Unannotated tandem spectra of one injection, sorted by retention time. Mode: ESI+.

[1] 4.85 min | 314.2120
Abundant, above 30% of base peak: 159.067, 314.212
Less abundant, 10-30%: 160.072, 172.074, 175.061, 184.075, 185.078, 188.071, 196.075, 198.090

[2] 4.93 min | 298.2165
Abundant, above 30% of base peak: 172.075, 298.216
Less abundant, 10-30%: 159.068, 184.074, 185.081
Low abundance, below 10%: 130.064, 168.080, 198.087, 210.092, 296.202

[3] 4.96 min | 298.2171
Abundant, above 30% of base peak: 159.067, 298.216
Less abundant, 10-30%: 172.074, 184.075, 185.081
Low abundance, below 10%: 175.064, 183.062, 186.087, 198.087, 296.199

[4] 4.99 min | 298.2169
Abundant, above 30% of base peak: 159.069, 172.076, 184.077, 298.218
Less abundant, 10-30%: 185.082, 186.092
Low abundance, below 10%: 168.080, 173.081, 196.077, 296.200

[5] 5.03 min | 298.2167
Abundant, above 30% of base peak: 159.068, 184.075, 298.217
Less abundant, 10-30%: 172.076, 185.083
Low abundance, below 10%: 160.068, 173.080, 186.087, 198.091, 296.202

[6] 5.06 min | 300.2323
Abundant, above 30% of base peak: 159.067, 298.217, 300.232
Less abundant, 10-30%: 172.074, 184.075, 185.081
Low abundance, below 10%: 160.069, 168.080, 173.083, 186.090

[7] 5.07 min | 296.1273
Abundant, above 30% of base peak: 159.070, 184.074, 185.082
Less abundant, 10-30%: 168.080, 172.076, 186.093, 198.088
Low abundance, below 10%: 170.060, 199.097, 210.093

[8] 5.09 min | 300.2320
Abundant, above 30% of base peak: 159.067, 298.216, 300.231
Less abundant, 10-30%: 172.074, 184.074, 185.081
Low abundance, below 10%: 160.070, 168.081, 186.088, 198.088

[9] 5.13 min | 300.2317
Abundant, above 30% of base peak: 159.068, 298.217, 300.233
Less abundant, 10-30%: 172.076, 184.075, 185.083
Low abundance, below 10%: 160.073, 168.079, 173.079, 186.090

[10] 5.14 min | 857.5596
Abundant, above 30% of base peak: 527.318
Less abundant, 10-30%: 381.261, 528.324
Low abundance, below 10%: 129.064, 211.130, 357.188, 451.442, 528.049, 529.324, 552.418

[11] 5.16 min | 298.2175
Abundant, above 30% of base peak: 184.075, 298.217
Less abundant, 10-30%: 159.068, 172.075, 185.082
Low abundance, below 10%: 160.070, 168.079, 173.082, 186.089, 198.091

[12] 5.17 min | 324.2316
Abundant, above 30% of base peak: 159.067, 172.075, 184.074, 198.086, 324.230
Less abundant, 10-30%: 160.073, 173.083, 185.080, 190.031, 199.093

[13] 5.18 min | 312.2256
Abundant, above 30% of base peak: 172.077, 175.060, 184.075, 188.070, 198.087, 312.228
Less abundant, 10-30%: 159.070, 160.076, 174.060, 202.086

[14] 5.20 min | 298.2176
Abundant, above 30% of base peak: 159.067, 184.075, 298.217
Less abundant, 10-30%: 172.075, 185.082
Low abundance, below 10%: 160.071, 168.082, 173.081, 186.089, 198.093

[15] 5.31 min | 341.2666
Abundant, above 30% of base peak: 159.067, 160.076, 172.075, 173.082, 175.059, 184.077, 198.089, 238.120
Less abundant, 10-30%: 158.063, 199.095

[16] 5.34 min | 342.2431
Abundant, above 30% of base peak: 159.066, 172.075, 342.242
Less abundant, 10-30%: 160.069, 196.075, 198.091, 230.114, 324.235, 340.228
Low abundance, below 10%: 184.077

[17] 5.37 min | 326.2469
Abundant, above 30% of base peak: 172.074, 324.231, 326.248
Less abundant, 10-30%: 159.067, 173.080, 184.075, 198.091
Low abundance, below 10%: 160.074, 185.081, 186.086

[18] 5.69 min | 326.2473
Abundant, above 30% of base peak: 326.248
Less abundant, 10-30%: 159.071, 172.053, 184.073, 186.088, 190.032, 273.146
Low abundance, below 10%: 158.055, 160.041, 196.075

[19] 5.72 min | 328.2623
Abundant, above 30% of base peak: 184.076, 326.247, 328.261
Less abundant, 10-30%: 172.070, 185.086, 186.093, 190.035, 326.375
Low abundance, below 10%: 173.010, 245.125

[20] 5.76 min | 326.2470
Abundant, above 30% of base peak: 184.076, 326.249
Less abundant, 10-30%: 120.038, 159.003, 159.067, 182.089, 186.015, 190.079, 212.098, 273.139

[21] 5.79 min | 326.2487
Abundant, above 30% of base peak: 159.065, 326.246
Less abundant, 10-30%: 172.077, 175.061, 184.074, 185.082, 186.087, 198.088
Low abundance, below 10%: 170.063, 241.108

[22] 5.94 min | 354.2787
Abundant, above 30% of base peak: 184.071, 354.276
Less abundant, 10-30%: 83.078, 172.069, 173.083, 198.087, 352.266
Low abundance, below 10%: 158.055, 234.131, 270.172

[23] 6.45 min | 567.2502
Abundant, above 30% of base peak: 294.064
Less abundant, 10-30%: 286.177, 295.066, 314.203, 567.246
Low abundance, below 10%: 165.087, 186.058, 221.075, 266.060, 530.497

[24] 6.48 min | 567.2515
Abundant, above 30% of base peak: 294.060
Less abundant, 10-30%: 227.095, 266.068, 268.175, 286.183, 295.072, 567.250
Low abundance, below 10%: 141.129, 181.160, 371.205

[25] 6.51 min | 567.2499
Abundant, above 30% of base peak: 294.061
Less abundant, 10-30%: 286.184, 295.069, 567.246
Low abundance, below 10%: 183.052, 251.036, 284.286, 299.300, 313.378, 417.201

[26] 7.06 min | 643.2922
Abundant, above 30% of base peak: 643.301
Less abundant, 10-30%: 286.185
Low abundance, below 10%: 200.069, 256.054, 260.181, 291.189, 306.169, 311.288, 369.224, 640.458

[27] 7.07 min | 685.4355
Abundant, above 30% of base peak: 643.302, 644.302, 685.445
Less abundant, 10-30%: 645.304, 683.243
Low abundance, below 10%: 168.010, 253.074, 630.832, 661.317, 667.190

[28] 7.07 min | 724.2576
Abundant, above 30% of base peak: 683.241, 685.239, 685.442
Less abundant, 10-30%: 667.202, 684.242, 686.446
Low abundance, below 10%: 399.083, 415.115, 669.211, 686.247

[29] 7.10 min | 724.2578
Abundant, above 30% of base peak: 683.237, 685.440
Less abundant, 10-30%: 684.244, 685.240, 686.445
Low abundance, below 10%: 399.086, 417.110, 549.224, 667.202, 686.238

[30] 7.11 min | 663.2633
Abundant, above 30% of base peak: 439.210, 495.271, 551.335
Less abundant, 10-30%: 223.052, 270.182, 383.146, 440.224, 552.334, 607.404, 608.395

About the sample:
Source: Pseudomonas aeruginosa
Instrument: microTOF LC
Study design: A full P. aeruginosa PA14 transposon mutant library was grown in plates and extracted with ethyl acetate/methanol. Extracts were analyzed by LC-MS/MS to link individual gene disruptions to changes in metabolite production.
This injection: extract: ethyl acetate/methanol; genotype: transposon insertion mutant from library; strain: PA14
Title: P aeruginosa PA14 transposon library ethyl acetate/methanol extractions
